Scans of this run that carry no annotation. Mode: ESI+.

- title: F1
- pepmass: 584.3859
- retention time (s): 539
peak_mz	norm. int.
133.0864	2
144.0765	2
184.0766	2
313.2730	2
419.2413	2
558.0227	2
581.3677	10
582.3630	2
584.3829	100

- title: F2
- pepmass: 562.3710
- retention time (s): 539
peak_mz	norm. int.
89.0622	3
104.1094	4
133.0871	4
166.0948	3
175.0961	2
184.0719	3
282.2784	3
313.2744	4
559.1370	3
559.3594	2
559.4108	2
560.4276	3
562.3706	100

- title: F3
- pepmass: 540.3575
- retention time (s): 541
peak_mz	norm. int.
166.0935	2
313.2758	4
537.3428	2
540.3577	100

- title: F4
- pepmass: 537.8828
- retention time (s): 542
peak_mz	norm. int.
184.0765	64
313.2712	37
535.3333	100
536.3425	40

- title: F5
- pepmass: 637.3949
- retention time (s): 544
peak_mz	norm. int.
113.0618	4
139.0760	4
224.1291	5
353.2780	5
381.1584	9
449.2872	7
463.3041	8
483.3742	6
491.3392	6
505.3567	11
506.3621	5
517.3478	6
518.3516	5
518.3864	7
519.3772	4
523.3611	5
634.3715	9
635.3746	30
637.3926	100

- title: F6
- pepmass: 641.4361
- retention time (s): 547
peak_mz	norm. int.
123.0784	2
155.0342	2
184.0770	3
455.3291	2
638.3969	6
638.4731	2
639.4055	7
641.4357	100

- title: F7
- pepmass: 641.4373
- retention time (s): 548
peak_mz	norm. int.
155.0371	3
189.0762	2
227.1332	2
313.2730	5
638.4022	7
639.4053	5
641.4357	100

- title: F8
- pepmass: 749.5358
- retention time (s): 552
peak_mz	norm. int.
123.1153	4
135.1156	4
141.1293	5
184.0738	100
185.0743	4
239.2347	5
249.2226	5
313.2756	9
339.2934	7
341.3052	5
361.2752	10
511.3964	4
577.5209	30
578.5366	8
605.5519	5
746.4304	5
746.4824	9
746.5616	5
747.3690	4
747.4651	23
747.5087	22
749.5368	87

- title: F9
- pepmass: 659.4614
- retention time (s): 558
peak_mz	norm. int.
157.1005	3
175.1360	3
184.0745	100
185.0766	5
233.1743	3
313.2720	7
314.2809	3
331.2068	3
371.2480	3
389.2655	4
390.2623	2
447.3016	4
469.3523	3
503.3161	2
505.3367	3
563.3705	4
621.4283	3
657.4447	5

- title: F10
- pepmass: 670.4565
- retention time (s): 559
peak_mz	norm. int.
109.1012	2
117.0942	2
213.1157	2
667.4107	6
667.5132	2
668.3852	3
668.4427	3
670.4570	100

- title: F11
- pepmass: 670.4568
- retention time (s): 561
peak_mz	norm. int.
127.1117	2
155.0355	2
157.1108	2
184.0756	4
313.2753	3
563.3798	2
667.4020	4
668.4088	3
670.4562	100

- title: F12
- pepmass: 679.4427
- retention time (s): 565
peak_mz	norm. int.
184.0736	6
285.2419	7
313.2772	6
323.2556	5
423.1884	5
490.3457	5
491.3319	7
505.3531	11
563.4634	5
676.4218	11
676.4832	6
677.4205	46
677.5029	22
679.4418	100

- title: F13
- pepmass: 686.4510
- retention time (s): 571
peak_mz	norm. int.
89.0620	2
117.0917	6
161.1361	2
184.0725	7
227.1295	2
255.1561	2
331.2110	3
389.2479	3
447.2943	4
448.2906	2
505.3362	2
563.3802	4
621.4197	3
683.4367	3
684.4491	3
686.4525	100

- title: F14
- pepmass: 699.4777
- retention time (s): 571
peak_mz	norm. int.
135.0813	2
184.0748	6
313.1888	2
339.2921	2
447.2828	2
664.9354	3
696.4470	2
697.4196	2
697.4570	3
699.4789	100

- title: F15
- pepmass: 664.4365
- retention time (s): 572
peak_mz	norm. int.
184.0718	4
313.2714	2
419.2409	2
461.2918	1
490.3149	1
545.3481	2
547.3666	2
573.3699	1
661.3508	1
661.4652	6
662.3765	1
662.4293	4
662.4681	6
664.4390	100

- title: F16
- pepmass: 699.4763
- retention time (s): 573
peak_mz	norm. int.
184.0742	7
227.1243	2
313.2759	3
391.2552	2
447.2733	2
529.3487	2
696.4221	2
696.4633	3
697.4161	2
699.4795	100

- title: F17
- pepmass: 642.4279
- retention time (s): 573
peak_mz	norm. int.
133.0853	2
166.0935	1
177.1134	1
291.1915	1
313.2821	1
639.3976	1
640.4138	1
640.9119	1
642.4269	100

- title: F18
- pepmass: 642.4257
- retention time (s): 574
peak_mz	norm. int.
171.0141	2
291.1974	2
313.2763	5
314.2784	2
639.4193	3
639.4790	3
640.4136	3
640.9023	2
642.4261	100

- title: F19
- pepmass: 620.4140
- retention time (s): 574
peak_mz	norm. int.
287.9472	3
289.9489	4
291.9384	4
331.9546	7
351.9621	7
353.9551	4
391.9749	3
393.9720	15
395.9669	3
413.9782	10
415.9733	12
455.9899	17
457.9833	5
475.9943	20
477.9908	36
478.9881	3
540.0088	88
541.0102	9
558.0191	33
559.0186	4
602.0232	3
620.4125	100

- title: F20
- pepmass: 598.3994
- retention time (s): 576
peak_mz	norm. int.
89.0618	1
137.1319	1
144.0791	1
184.0746	1
298.3130	9
299.3178	2
595.3854	1
598.3997	100

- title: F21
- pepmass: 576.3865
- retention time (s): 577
peak_mz	norm. int.
89.0613	1
133.0869	2
144.0749	1
419.2289	1
576.3867	100

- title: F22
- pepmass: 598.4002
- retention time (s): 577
peak_mz	norm. int.
184.0762	6
285.2418	4
313.2777	8
383.3353	4
595.3842	5
595.4304	5
598.4005	100

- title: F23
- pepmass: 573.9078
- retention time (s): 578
peak_mz	norm. int.
89.0618	75
133.0871	66
144.0789	100
166.0831	57
377.2163	82
383.3307	61
384.3420	70

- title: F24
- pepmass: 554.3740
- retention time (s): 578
peak_mz	norm. int.
133.0894	1
177.1166	1
551.3958	7
551.6284	2
552.3364	1
552.4000	2
554.3740	100

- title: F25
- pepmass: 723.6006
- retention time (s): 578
peak_mz	norm. int.
184.0748	100
185.0812	8
313.2741	8
413.2854	6
720.4685	15
720.5972	5
721.4846	38
723.6028	39

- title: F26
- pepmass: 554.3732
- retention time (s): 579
peak_mz	norm. int.
85.1024	1
89.0618	1
133.0847	1
166.0935	1
177.1148	1
221.1405	1
377.2130	1
525.2902	1
551.3914	3
551.6335	4
552.3928	1
554.3730	100

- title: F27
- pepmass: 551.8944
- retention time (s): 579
peak_mz	norm. int.
133.0864	100
144.0804	56
177.1134	79
549.3755	61

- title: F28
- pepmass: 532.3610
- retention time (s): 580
peak_mz	norm. int.
89.0611	1
133.0876	2
525.2949	2
532.3604	100

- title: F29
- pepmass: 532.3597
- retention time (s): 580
peak_mz	norm. int.
144.0778	1
526.2889	1
532.3593	100

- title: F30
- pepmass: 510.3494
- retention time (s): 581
peak_mz	norm. int.
507.3616	2
508.3359	2
508.5823	17
510.3465	100

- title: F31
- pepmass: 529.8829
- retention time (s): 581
peak_mz	norm. int.
133.0911	100
177.1179	100

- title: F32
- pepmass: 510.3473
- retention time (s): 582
peak_mz	norm. int.
507.3701	3
508.5851	30
510.3470	100

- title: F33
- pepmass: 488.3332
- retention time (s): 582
peak_mz	norm. int.
488.3334	100
488.8321	59

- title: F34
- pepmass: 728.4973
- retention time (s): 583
peak_mz	norm. int.
97.0999	2
119.0861	2
135.1166	2
184.0741	35
233.1769	2
313.2747	2
339.2948	8
340.2918	2
369.3382	2
413.2926	2
447.2876	2
563.3766	2
589.5528	2
728.4992	100

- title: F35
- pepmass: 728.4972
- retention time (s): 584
peak_mz	norm. int.
111.1174	1
121.1006	1
157.1033	2
184.0738	23
285.2465	2
307.2971	2
313.2768	1
339.2919	9
340.2950	2
369.3420	3
389.2495	1
589.5558	3
622.4070	1
725.4465	2
726.4329	2
728.4976	100

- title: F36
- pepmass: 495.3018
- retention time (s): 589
peak_mz	norm. int.
184.0717	1
363.2029	1
492.5504	3
495.3007	100

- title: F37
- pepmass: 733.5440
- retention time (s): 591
peak_mz	norm. int.
97.0668	3
109.1029	4
183.1362	4
184.0732	72
185.0776	5
233.1577	3
279.2310	3
313.2703	3
337.2809	3
339.2871	13
340.2913	5
341.2961	3
369.3398	4
392.2958	4
589.5563	6
615.4985	4
730.4959	4
730.5515	4
731.3977	3
731.4750	15
731.5529	7
733.5456	100

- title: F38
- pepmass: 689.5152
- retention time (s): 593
peak_mz	norm. int.
184.0751	33
196.0773	5
561.3804	9
673.5109	6
686.4485	7
687.4022	9
687.4763	28
689.5162	100

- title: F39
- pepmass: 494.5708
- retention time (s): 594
peak_mz	norm. int.
492.5511	20
494.5677	100

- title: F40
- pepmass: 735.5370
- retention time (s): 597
peak_mz	norm. int.
86.0968	7
108.0865	20
117.0911	15
157.1244	8
166.1286	7
175.1339	15
184.0732	100
233.1773	12
272.2561	11
282.2811	18
337.2782	9
369.3385	23
370.3482	7
536.5056	12
554.5151	19
555.5243	9
563.4644	7
572.5281	17
591.4994	7
715.4650	7
732.4847	21
733.4929	31

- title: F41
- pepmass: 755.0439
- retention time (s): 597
peak_mz	norm. int.
109.1042	5
133.1048	6
157.1045	7
184.0756	100
213.1159	6
277.2202	9
313.2696	5
339.2893	12
361.2757	10
367.3225	7
369.3413	24
389.2493	7
441.3269	11
447.3012	9
505.3359	7
621.4302	6
679.4621	6
751.4876	6
751.5254	7
752.4907	7
752.5319	9
753.4896	7

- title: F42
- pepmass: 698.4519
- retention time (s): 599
peak_mz	norm. int.
87.0449	2
184.0746	10
313.2701	2
514.4595	4
591.3781	2
638.4566	3
639.4631	2
675.4493	5
675.9380	3
695.4902	2
698.4528	100

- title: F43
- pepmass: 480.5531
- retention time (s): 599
peak_mz	norm. int.
184.0760	4
480.5508	100

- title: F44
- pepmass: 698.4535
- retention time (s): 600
peak_mz	norm. int.
135.1165	3
184.0746	33
313.2756	4
339.2923	4
369.3532	3
514.4661	6
638.4567	6
675.4543	4
675.9615	3
695.4842	4
696.5004	3
698.4506	100

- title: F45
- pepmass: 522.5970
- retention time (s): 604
peak_mz	norm. int.
184.0744	6
270.3206	3
520.5923	5
522.5981	100

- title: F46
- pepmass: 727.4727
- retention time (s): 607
peak_mz	norm. int.
87.0450	2
149.1029	1
184.0755	10
295.2302	3
313.2705	2
337.2722	2
339.2918	15
340.2916	3
369.3436	2
413.2981	2
467.3738	1
469.2817	2
475.2941	2
533.3339	2
589.5510	2
704.4760	4
704.9712	4
705.4758	2
706.4816	2
725.4572	2
727.4711	100

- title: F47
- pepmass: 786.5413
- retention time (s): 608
peak_mz	norm. int.
184.0741	93
185.0771	5
605.5551	3
784.5123	2
786.5402	100

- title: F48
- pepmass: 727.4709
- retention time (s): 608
peak_mz	norm. int.
87.0458	2
133.1041	1
141.1301	2
184.0716	6
200.1258	2
313.2711	2
337.2755	3
339.2916	19
340.2889	3
390.2785	3
413.2901	3
417.2483	3
475.2859	1
589.5619	2
649.3949	1
652.4492	1
704.4706	5
704.9681	3
707.4614	2
724.5029	1
725.4485	2
727.4717	100

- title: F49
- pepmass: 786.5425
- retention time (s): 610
peak_mz	norm. int.
184.0746	100
185.0768	5
605.5527	3
786.5400	84

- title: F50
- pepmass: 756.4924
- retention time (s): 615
peak_mz	norm. int.
184.0755	49
185.0765	3
339.2878	7
369.3380	17
370.3448	5
475.2776	2
617.5862	5
618.5568	3
733.5010	4
753.4853	3
756.4946	100

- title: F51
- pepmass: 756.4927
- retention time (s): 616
peak_mz	norm. int.
87.0474	2
117.0928	2
184.0748	30
261.1718	2
313.2759	2
339.2915	4
367.3260	2
369.3380	15
370.3411	2
417.2442	4
475.2845	2
547.4772	2
617.5458	2
617.5986	2
623.5389	1
733.4987	5
733.9920	4
734.5001	1
753.5024	2
754.4999	2
756.4918	100

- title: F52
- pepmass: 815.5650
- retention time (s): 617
peak_mz	norm. int.
117.0919	2
125.0026	2
184.0749	62
185.0769	3
244.1693	2
279.2387	2
313.2024	2
313.2788	2
389.2538	2
405.3057	2
447.2921	2
505.3402	1
563.3782	2
631.5681	4
812.5493	2
813.4788	2
813.5475	6
813.6862	2
815.5610	100

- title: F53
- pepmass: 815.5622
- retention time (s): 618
peak_mz	norm. int.
99.0826	1
125.0001	2
175.1334	2
184.0745	31
185.0792	1
313.1980	1
313.2789	1
337.1042	2
447.2952	1
564.3693	1
621.4244	1
631.5582	1
677.5472	1
679.4614	2
680.4652	1
813.5395	3
815.5620	100

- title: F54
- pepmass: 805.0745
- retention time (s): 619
peak_mz	norm. int.
117.0925	11
157.1046	7
175.1314	14
184.0744	100
186.1237	18
233.1740	7
313.1992	6
331.2081	5
389.2537	15
447.2952	27
448.2943	6
505.3344	17
506.3413	9
563.3764	15
621.4184	13
622.4233	6
679.4612	11
737.5052	9
795.5458	6
801.5441	21
802.5640	17
803.5701	36

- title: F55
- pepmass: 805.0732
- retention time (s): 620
peak_mz	norm. int.
117.0926	20
157.1084	6
175.1342	15
184.0742	100
233.1743	10
331.2086	6
389.2519	24
447.2953	24
448.2981	11
503.3181	6
505.3341	15
563.3775	21
621.4220	15
622.4254	8
679.4581	13
680.4721	6
737.5089	9
795.5470	8
796.5483	6
801.5448	21
802.5587	11
803.5602	42

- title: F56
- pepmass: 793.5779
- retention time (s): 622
peak_mz	norm. int.
108.0866	8
115.0775	7
117.0921	14
137.1029	7
146.9807	8
157.1253	7
175.1329	13
176.1339	5
184.0744	100
185.0829	5
233.1790	14
313.2662	7
407.3181	15
483.3713	5
605.5588	12
651.5381	6
655.5647	5
735.5358	17
736.5305	11
789.5622	5
790.5473	22
791.5616	33

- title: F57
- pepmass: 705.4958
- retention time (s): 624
peak_mz	norm. int.
184.0733	24
313.2756	10
339.2861	5
407.2427	6
449.2551	7
547.4757	6
587.4696	13
588.4698	8
629.4377	5
687.4783	15
702.5496	7
703.4869	21
705.4950	100

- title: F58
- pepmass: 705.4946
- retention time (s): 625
peak_mz	norm. int.
121.0998	4
165.1267	4
184.0723	15
313.2731	8
407.2395	4
411.3108	4
586.4391	4
587.4658	16
588.4786	6
687.4882	7
703.4785	41
705.4936	100

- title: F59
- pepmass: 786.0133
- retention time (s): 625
peak_mz	norm. int.
184.0390	3
184.0742	100
185.0799	6
313.2766	2
762.5182	3
783.5326	3
786.0146	72

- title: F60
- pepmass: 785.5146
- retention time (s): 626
peak_mz	norm. int.
87.0455	2
184.0743	65
185.0789	2
417.2517	2
475.2910	2
533.3239	2
591.3860	1
649.4185	2
707.4614	2
762.5070	3
763.0135	3
782.5655	1
783.5377	2
785.5130	100

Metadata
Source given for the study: food metagenome
Acquired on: maXis
Extract: ethanol-water
Material: food
Method: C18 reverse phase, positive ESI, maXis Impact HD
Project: GFOP - Food - Plate1-26;28
Tags: Food, Global FoodOmics, GFOP, Beverage
